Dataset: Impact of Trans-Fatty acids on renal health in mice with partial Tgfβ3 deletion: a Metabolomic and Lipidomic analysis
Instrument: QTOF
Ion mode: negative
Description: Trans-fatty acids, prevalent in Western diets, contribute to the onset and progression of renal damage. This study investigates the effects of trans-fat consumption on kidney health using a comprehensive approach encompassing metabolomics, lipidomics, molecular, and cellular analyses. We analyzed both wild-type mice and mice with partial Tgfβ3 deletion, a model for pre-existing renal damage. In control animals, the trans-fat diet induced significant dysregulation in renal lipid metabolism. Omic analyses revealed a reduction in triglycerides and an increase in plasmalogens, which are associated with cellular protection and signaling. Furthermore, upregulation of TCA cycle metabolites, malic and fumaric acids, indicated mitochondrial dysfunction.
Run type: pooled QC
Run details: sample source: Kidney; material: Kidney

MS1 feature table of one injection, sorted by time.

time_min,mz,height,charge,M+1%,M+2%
30.16,147.962,1.0e3,-,-,-
30.17,94.921,1.1e3,-,-,-
30.19,373.953,3.3e3,-,-,-
30.19,238.933,9.7e2,-,-,-
30.19,139.892,9.1e2,-,-,-
30.21,178.977,1.1e3,-,-,-
30.22,256.894,1.0e3,-,-,-
30.26,372.901,1.4e3,-,-,-
30.26,780.822,9.7e2,-,-,-
30.26,233.932,8.9e2,-,-,-
30.27,165.979,1.0e3,-,-,-
30.31,119.946,9.8e2,-,-,-
30.34,160.977,2.5e3,-,-,-
30.34,160.989,2.4e3,-,-,-
30.34,870.950,9.3e2,-,-,-
30.34,114.949,8.9e2,-,-,-
30.37,220.980,1.6e3,-,-,-
30.37,131.969,1.1e3,-,-,-
30.37,213.915,9.3e2,-,-,-
30.41,123.005,1.2e3,-,-,-
30.41,262.912,9.1e2,-,-,-
30.42,136.863,1.7e3,-,-,-
30.42,99.945,1.2e3,-,-,-
30.42,278.912,9.2e2,-,-,-
30.46,588.959,1.8e3,-,-,-
30.46,299.934,1.5e3,-,-,-
30.46,532.017,1.4e3,-,-,-
30.46,217.861,1.3e3,-,-,-
30.46,104.958,1.2e3,-,-,-
30.46,138.907,1.1e3,-,-,-
30.49,180.914,1.3e3,-,-,-
30.49,145.896,1.2e3,-,-,-
30.49,324.883,9.8e2,-,-,-
30.51,228.964,1.0e3,-,-,-
30.52,290.937,1.0e3,-,-,-
30.52,1024.930,1.0e3,-,-,-
30.56,524.848,1.2e3,-,-,-
30.56,188.947,9.6e2,-,-,-
30.57,86.954,1.1e3,-,-,-
30.59,128.878,2.0e3,-,-,-
30.59,384.983,1.5e3,-,-,-
30.59,248.902,9.4e2,-,-,-
30.62,294.988,1.4e3,-,-,-
30.62,253.919,1.1e3,-,-,-
30.64,296.989,8.9e2,-,-,-
30.67,1074.931,9.5e2,-,-,-
30.69,129.976,2.6e3,-,-,-
30.69,117.000,2.2e3,-,-,-
30.71,328.956,1.5e3,-,-,-
30.79,254.933,1.7e3,-,-,-
30.81,180.900,2.0e3,-,-,-
30.81,180.915,1.1e3,-,-,-
30.81,439.889,9.8e2,-,-,-
30.84,319.890,1.2e3,-,-,-
30.84,1024.943,1.0e3,-,-,-
30.84,178.978,1.0e3,-,-,-
30.87,294.989,1.4e3,-,-,-
30.87,355.029,1.3e3,-,-,-
30.87,272.960,9.9e2,-,-,-
30.87,329.029,9.1e2,-,-,-
30.91,203.941,9.6e2,-,-,-
30.92,393.894,1.1e3,-,-,-
30.92,330.897,1.1e3,-,-,-
30.92,385.981,1.0e3,-,-,-
30.92,182.897,9.4e2,-,-,-
30.92,356.924,8.9e2,-,-,-
30.97,160.842,1.7e3,-,-,-
30.97,447.973,1.2e3,-,-,-
30.97,147.011,9.8e2,-,-,-
30.99,258.890,9.8e2,-,-,-
31.01,209.926,1.5e3,-,-,-
31.01,572.963,1.0e3,-,-,-
31.02,646.972,9.7e2,-,-,-
31.04,262.859,1.1e3,-,-,-
31.04,134.961,1.0e3,-,-,-
31.04,143.937,8.9e2,-,-,-
31.06,104.959,1.1e3,-,-,-
31.06,225.898,1.1e3,-,-,-
31.06,460.859,8.9e2,-,-,-
31.07,202.939,1.5e3,-,-,-
31.07,374.956,1.2e3,-,-,-
31.09,148.955,1.7e3,-,-,-
31.09,170.871,9.4e2,-,-,-
31.11,488.968,1.0e3,-,-,-
31.11,592.836,9.1e2,-,-,-
31.12,488.830,9.9e2,-,-,-
31.14,89.025,9.2e2,-,-,-
31.16,105.014,9.8e2,-,-,-
31.17,262.911,9.8e2,-,-,-
31.17,272.961,9.7e2,-,-,-
31.17,114.949,8.9e2,-,-,-
31.19,322.887,9.7e2,-,-,-
31.21,144.959,1.1e3,-,-,-
31.21,952.947,9.1e2,-,-,-
31.24,939.936,1.1e3,-,-,-
31.26,499.969,1.0e3,-,-,-
31.26,1080.926,9.0e2,-,-,-
31.27,249.978,3.4e3,-,-,-
31.27,304.983,1.1e3,-,-,-
31.27,197.963,1.1e3,-,-,-
